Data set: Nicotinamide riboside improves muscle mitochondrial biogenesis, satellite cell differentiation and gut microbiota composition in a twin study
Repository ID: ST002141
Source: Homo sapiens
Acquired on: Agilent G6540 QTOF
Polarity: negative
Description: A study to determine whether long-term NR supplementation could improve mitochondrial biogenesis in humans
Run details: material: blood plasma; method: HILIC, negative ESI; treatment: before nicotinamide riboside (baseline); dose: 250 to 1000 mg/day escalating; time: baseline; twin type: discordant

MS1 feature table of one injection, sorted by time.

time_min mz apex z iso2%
1.52 455.001 1.1e3 - -
1.53 458.991 1.2e3 - -
1.53 540.996 1.1e3 - -
1.53 649.004 9.8e2 - -
1.53 675.000 9.0e2 - -
1.53 304.996 8.9e2 - -
1.53 222.765 8.5e2 - -
1.54 396.994 1.2e3 - -
1.54 499.002 1.1e3 - -
1.54 461.001 1.0e3 - -
1.54 847.010 9.7e2 - -
1.54 478.996 9.4e2 - -
1.54 963.004 9.3e2 - -
1.54 621.004 8.6e2 - -
1.55 648.997 1.0e3 - -
1.55 590.995 9.8e2 - -
1.55 392.992 9.4e2 - -
1.55 883.004 8.7e2 - -
1.55 364.995 8.4e2 - -
1.56 555.002 1.2e3 - -
1.56 446.995 1.1e3 - -
1.56 530.995 1.1e3 - -
1.56 512.994 1.0e3 - -
1.56 352.994 9.8e2 - -
1.56 496.998 8.9e2 - -
1.56 564.993 8.7e2 - -
1.56 829.003 8.6e2 - -
1.56 119.036 8.3e2 - -
1.56 695.010 8.1e2 - -
1.57 470.998 1.0e3 - -
1.57 402.997 9.9e2 - -
1.57 456.990 9.4e2 - -
1.58 454.997 1.1e3 - -
1.58 405.001 9.4e2 - -
1.58 463.000 8.1e2 - -
1.59 382.998 9.9e2 - -
1.59 679.007 8.7e2 - -
1.60 280.985 1.0e3 - -
1.60 394.990 1.0e3 - -
1.60 468.998 9.9e2 - -
1.60 813.006 8.4e2 - -
1.60 528.992 8.0e2 - -
1.61 300.993 1.2e3 - -
1.61 418.996 1.1e3 - -
1.61 340.996 1.0e3 - -
1.61 677.006 9.6e2 - -
1.61 468.992 8.8e2 - -
1.61 627.003 8.6e2 - -
1.61 240.990 8.0e2 - -
1.62 435.000 1.1e3 - -
1.62 466.998 1.0e3 - -
1.62 606.999 9.5e2 - -
1.62 410.991 9.0e2 - -
1.62 839.004 8.7e2 - -
1.62 690.997 8.2e2 - -
1.63 398.999 9.9e2 - -
1.63 498.996 9.8e2 - -
1.64 422.999 1.2e3 - -
1.64 748.999 1.0e3 - -
1.64 414.999 1.0e3 - -
1.64 576.999 8.1e2 - -
1.65 476.992 1.1e3 - -
1.65 673.002 1.0e3 - -
1.65 482.991 1.0e3 - -
1.65 587.000 8.9e2 - -
1.65 428.997 8.9e2 - -
1.65 289.007 8.4e2 - -
1.66 566.998 1.1e3 - -
1.66 486.994 1.1e3 - -
1.66 370.996 9.8e2 - -
1.66 489.002 8.1e2 - -
1.66 849.009 8.0e2 - -
1.67 354.991 1.1e3 - -
1.67 655.000 1.0e3 - -
1.68 674.998 1.1e3 - -
1.68 625.003 1.0e3 - -
1.68 252.991 8.1e2 - -
1.69 298.996 9.3e2 - -
1.69 683.002 9.3e2 - -
1.69 685.001 9.3e2 - -
1.69 614.997 8.6e2 - -
1.69 481.002 8.5e2 - -
1.69 661.004 8.5e2 - -
1.69 556.997 8.4e2 - -
1.70 472.996 1.2e3 - -
1.70 450.993 1.2e3 - -
1.70 464.996 1.1e3 - -
1.70 446.991 1.0e3 - -
1.70 648.997 9.3e2 - -
1.70 569.002 9.1e2 - -
1.70 290.999 8.8e2 - -
1.70 726.995 8.7e2 - -
1.70 278.990 8.7e2 - -
1.70 316.988 8.6e2 - -
1.70 809.006 8.1e2 - -
1.71 518.995 1.0e3 - -
1.71 430.997 1.0e3 - -
1.71 302.989 9.7e2 - -
1.71 392.991 9.4e2 - -
1.72 564.997 1.1e3 - -
1.72 656.998 1.0e3 - -
1.72 475.002 1.0e3 - -
1.72 613.005 9.0e2 - -
1.72 348.997 8.6e2 - -
1.73 456.996 1.1e3 - -
1.73 550.998 9.9e2 - -
1.73 512.999 9.9e2 - -
1.73 632.999 9.8e2 - -
1.73 620.995 9.5e2 - -
1.73 346.998 9.1e2 - -
1.73 602.998 8.9e2 - -
1.74 552.993 1.0e3 - -
1.74 610.996 9.9e2 - -
1.74 689.000 9.6e2 - -
1.74 366.992 9.1e2 - -
1.75 650.995 1.1e3 - -
1.75 499.002 1.0e3 - -
1.75 839.004 9.2e2 - -
1.75 719.003 8.6e2 - -
1.75 847.011 8.5e2 - -
1.75 722.995 8.2e2 - -
1.76 449.001 1.1e3 - -
1.76 616.994 1.0e3 - -
1.76 710.993 8.5e2 - -
1.77 767.001 1.2e3 - -
1.77 751.004 9.0e2 - -
1.78 550.992 1.1e3 - -
1.78 368.988 9.9e2 - -
1.78 636.996 9.2e2 - -
1.78 338.989 8.9e2 - -
1.79 584.997 1.1e3 - -
1.79 404.994 9.1e2 - -
1.79 879.005 8.2e2 - -
1.80 572.999 1.0e3 - -
1.80 336.993 9.6e2 - -
1.80 560.992 9.2e2 - -
1.80 428.998 9.1e2 - -
1.80 510.993 8.6e2 - -
1.81 466.994 1.2e3 - -
1.81 432.996 1.1e3 - -
1.81 394.981 1.0e3 - -
1.81 412.993 9.5e2 - -
1.81 503.004 9.5e2 - -
1.81 530.999 9.4e2 - -
1.82 296.997 1.1e3 - -
1.82 532.996 1.0e3 - -
1.82 462.993 9.7e2 - -
1.82 342.989 9.5e2 - -
1.82 450.999 9.1e2 - -
1.82 316.991 8.7e2 - -
1.82 660.997 8.4e2 1 -
1.82 628.995 8.3e2 - -
1.83 555.002 1.1e3 - -
1.83 334.992 1.0e3 - -
1.83 791.003 8.8e2 - -
1.84 390.999 1.2e3 - -
1.84 502.997 1.2e3 - -
1.84 398.992 1.1e3 - -
1.84 460.999 1.1e3 - -
1.84 582.992 1.1e3 - -
1.84 631.004 1.0e3 - -
1.84 338.996 1.0e3 - -
1.84 482.996 9.8e2 - -
1.84 558.996 9.4e2 - -
1.84 586.998 9.4e2 - -
1.84 743.001 9.0e2 - -
1.84 312.991 8.4e2 - -
1.84 773.004 8.3e2 - -
1.84 727.004 8.0e2 - -
1.85 647.002 1.1e3 - -
1.85 540.993 1.0e3 - -
1.85 684.992 9.5e2 - -
1.85 627.006 9.5e2 - -
1.85 851.006 9.4e2 - -
1.85 556.993 8.7e2 - -
1.85 405.000 8.5e2 - -
1.85 815.006 8.5e2 - -
1.85 398.996 8.5e2 - -
1.85 320.996 8.4e2 - -
1.85 810.999 8.2e2 - -
1.86 466.999 1.1e3 - -
1.86 322.995 1.0e3 - -
1.86 306.997 9.8e2 - -
1.86 583.002 9.7e2 - -
1.86 236.981 9.3e2 - -
1.86 570.997 8.4e2 - -
1.86 446.999 8.4e2 - -
1.87 494.999 1.1e3 - -
1.87 448.995 1.0e3 - -
1.87 677.001 9.9e2 - -
1.87 242.989 8.7e2 - -
1.87 444.996 8.6e2 - -
1.87 626.999 8.6e2 - -
1.87 663.002 8.3e2 - -
1.88 384.994 1.2e3 - -
1.88 340.997 1.0e3 - -
1.88 421.000 9.9e2 - -
1.88 238.996 9.5e2 - -
1.88 304.995 9.2e2 - -
1.88 559.002 9.1e2 - -
1.88 673.001 8.3e2 - -
1.88 488.992 8.2e2 - -
1.89 360.997 1.1e3 - -
1.89 506.991 1.1e3 - -
1.89 740.998 1.1e3 - -
1.89 342.992 9.7e2 - -
1.89 486.998 9.5e2 - -
1.89 565.004 9.0e2 - -
1.89 643.000 8.9e2 - -
1.89 302.988 8.5e2 - -
1.89 667.003 8.4e2 - -
1.89 709.002 8.4e2 - -
1.89 789.004 8.1e2 - -
1.89 865.013 8.1e2 - -
1.90 244.987 1.2e3 - -
1.90 731.002 8.9e2 - -
1.90 703.002 8.2e2 - -
1.90 786.994 8.0e2 - -
1.90 364.995 8.0e2 - -
1.91 344.988 1.0e3 - -
1.91 483.000 9.9e2 - -
1.91 492.996 9.9e2 - -
1.91 366.993 9.2e2 - -
1.91 496.999 9.0e2 - -
1.91 328.992 9.0e2 - -
1.91 404.992 8.6e2 - -
1.91 769.003 8.0e2 - -
1.92 554.997 1.2e3 - -
1.92 473.001 1.1e3 - -
1.92 546.998 1.0e3 - -
1.92 259.001 9.8e2 - -
1.92 617.001 9.5e2 - -
1.92 681.003 9.5e2 - -
1.92 735.001 9.2e2 - -
1.92 550.999 8.7e2 - -
1.92 807.005 8.3e2 - -
1.92 623.004 8.3e2 - -
1.93 434.995 1.1e3 - -
1.93 584.999 1.0e3 - -
1.93 528.996 9.9e2 - -
1.93 316.992 8.2e2 - -
1.94 378.999 9.9e2 - -
1.95 466.994 1.2e3 - -
1.95 580.997 9.2e2 - -
1.95 757.009 8.2e2 - -
1.96 518.994 1.1e3 - -
1.96 561.000 1.0e3 - -
1.97 400.991 1.2e3 - -
1.97 563.002 9.5e2 - -
1.97 735.011 9.3e2 - -
1.97 502.997 8.9e2 - -
1.97 622.998 8.8e2 - -
1.97 799.002 8.8e2 - -
1.97 679.000 8.4e2 - -
1.99 488.996 1.1e3 - -
1.99 432.993 1.1e3 - -
1.99 394.990 1.0e3 - -
1.99 653.004 9.2e2 - -
1.99 592.995 8.5e2 - -
1.99 912.998 8.0e2 - -
1.99 857.005 8.0e2 - -
2.00 576.999 9.5e2 - -
2.00 717.001 9.2e2 - -
2.00 390.994 9.2e2 - -
2.00 645.006 8.9e2 - -
2.01 244.987 1.1e3 - -
2.01 619.001 9.5e2 - -
2.01 596.998 9.2e2 - -
2.01 652.995 9.1e2 - -
2.01 707.005 9.0e2 - -
2.01 484.995 8.9e2 - -
2.01 590.996 8.7e2 - -
2.01 687.000 8.4e2 - -
2.01 513.004 8.1e2 - -
2.02 420.995 1.2e3 - -
2.02 472.994 1.1e3 - -
2.02 324.995 1.1e3 - -
2.02 713.001 1.0e3 - -
2.02 284.998 8.8e2 - -
2.02 292.988 8.0e2 - -
2.03 297.000 1.2e3 - -
2.03 512.995 9.3e2 - -
2.03 689.010 9.2e2 - -
2.03 624.995 9.0e2 - -
2.03 373.000 8.3e2 - -
2.04 564.994 1.1e3 - -
2.04 386.992 1.1e3 - -
2.04 426.989 1.1e3 - -
2.04 448.997 1.0e3 - -
2.04 640.997 9.5e2 - -
2.04 515.002 9.4e2 - -
2.04 382.996 8.8e2 - -
2.04 510.992 8.7e2 - -
2.04 595.003 8.6e2 - -
2.04 847.005 8.3e2 - -
2.04 684.996 8.3e2 - -
2.05 452.996 9.8e2 - -
2.05 556.995 8.7e2 - -
2.05 843.009 8.6e2 - -
2.05 430.993 8.5e2 - -
2.05 527.001 8.1e2 - -
2.06 424.992 1.0e3 - -
2.06 316.989 9.5e2 - -
2.06 787.003 8.6e2 - -
2.07 456.991 1.0e3 - -
2.07 446.997 9.7e2 - -
2.07 613.001 9.6e2 - -
2.07 352.988 8.4e2 - -
2.07 682.996 8.0e2 - -
2.08 478.995 9.0e2 - -
2.08 306.992 8.5e2 - -
2.08 747.002 8.4e2 - -
2.09 540.995 1.0e3 - -
2.09 256.986 1.0e3 - -
2.09 320.997 1.0e3 - -
2.09 449.003 9.6e2 - -
2.09 537.002 9.5e2 - -
2.10 468.995 1.1e3 - -
2.10 462.998 1.1e3 - -
2.10 604.993 1.1e3 - -
2.10 496.996 9.9e2 - -
2.10 536.993 8.7e2 - -
2.11 440.997 1.1e3 - -
2.11 480.995 9.9e2 - -
2.11 594.990 8.9e2 - -
2.11 392.990 8.8e2 - -
2.11 748.998 8.7e2 - -
2.11 250.992 8.7e2 - -
2.11 771.006 8.5e2 - -
2.11 226.995 8.5e2 - -
2.11 514.991 8.1e2 - -
2.12 400.996 1.0e3 - -
2.12 428.995 9.9e2 - -
2.12 362.988 9.6e2 - -
2.12 552.992 9.4e2 - -
2.12 434.992 9.3e2 - -
2.12 611.000 8.7e2 - -
2.13 442.998 8.8e2 - -
2.14 420.991 1.1e3 - -
2.14 438.993 1.0e3 - -
2.14 625.001 9.8e2 - -
2.14 494.993 9.8e2 - -
2.14 373.003 9.3e2 - -
2.14 334.989 8.2e2 - -
2.14 331.000 8.0e2 - -
2.15 711.004 1.2e3 - -
2.15 564.997 1.1e3 - -
2.15 342.984 9.9e2 - -
2.15 598.996 9.8e2 - -
2.15 458.989 9.5e2 - -
2.15 504.997 9.3e2 - -
2.15 582.998 8.9e2 - -
2.16 454.994 1.2e3 - -
2.16 505.004 9.7e2 - -
2.16 514.998 9.1e2 - -
2.16 586.999 8.7e2 - -
2.16 246.999 8.3e2 - -
2.16 717.001 8.3e2 - -
2.17 677.000 9.7e2 - -
2.17 538.995 8.9e2 - -
2.17 729.005 8.5e2 - -
2.17 372.995 8.3e2 - -
2.18 350.992 1.1e3 - -
2.18 562.994 1.0e3 - -
2.18 486.999 9.0e2 - -
2.18 609.009 8.7e2 - -
2.18 647.001 8.7e2 - -
2.18 404.998 8.3e2 - -
2.18 821.000 8.1e2 - -
2.19 244.990 1.3e3 - -
2.19 534.993 1.1e3 - -
2.19 671.001 9.3e2 - -
2.20 332.999 1.1e3 - -
2.20 547.001 8.6e2 - -
2.20 606.992 8.4e2 - -
2.21 436.997 1.1e3 - -
2.21 484.999 8.9e2 - -
2.22 388.999 8.5e2 - -
2.22 418.996 8.4e2 - -
2.22 568.996 8.3e2 - -
2.23 556.999 1.0e3 - -
2.23 439.001 1.0e3 - -
2.23 516.989 9.0e2 - -
2.23 341.005 8.2e2 - -
2.24 186.104 1.2e3 - -
2.24 350.993 1.2e3 - -
2.24 430.994 1.2e3 - -
2.24 250.995 9.9e2 - -
2.24 733.004 8.9e2 - -
2.24 751.005 8.2e2 - -
2.25 464.997 1.1e3 - -
2.25 420.995 9.9e2 - -
2.25 481.000 9.8e2 - -
2.25 705.000 9.1e2 - -
2.25 288.995 8.6e2 - -
2.25 595.004 8.2e2 - -
2.26 338.993 1.2e3 - -
2.26 659.000 9.9e2 - -
2.26 576.994 8.9e2 - -
2.26 542.990 8.8e2 - -
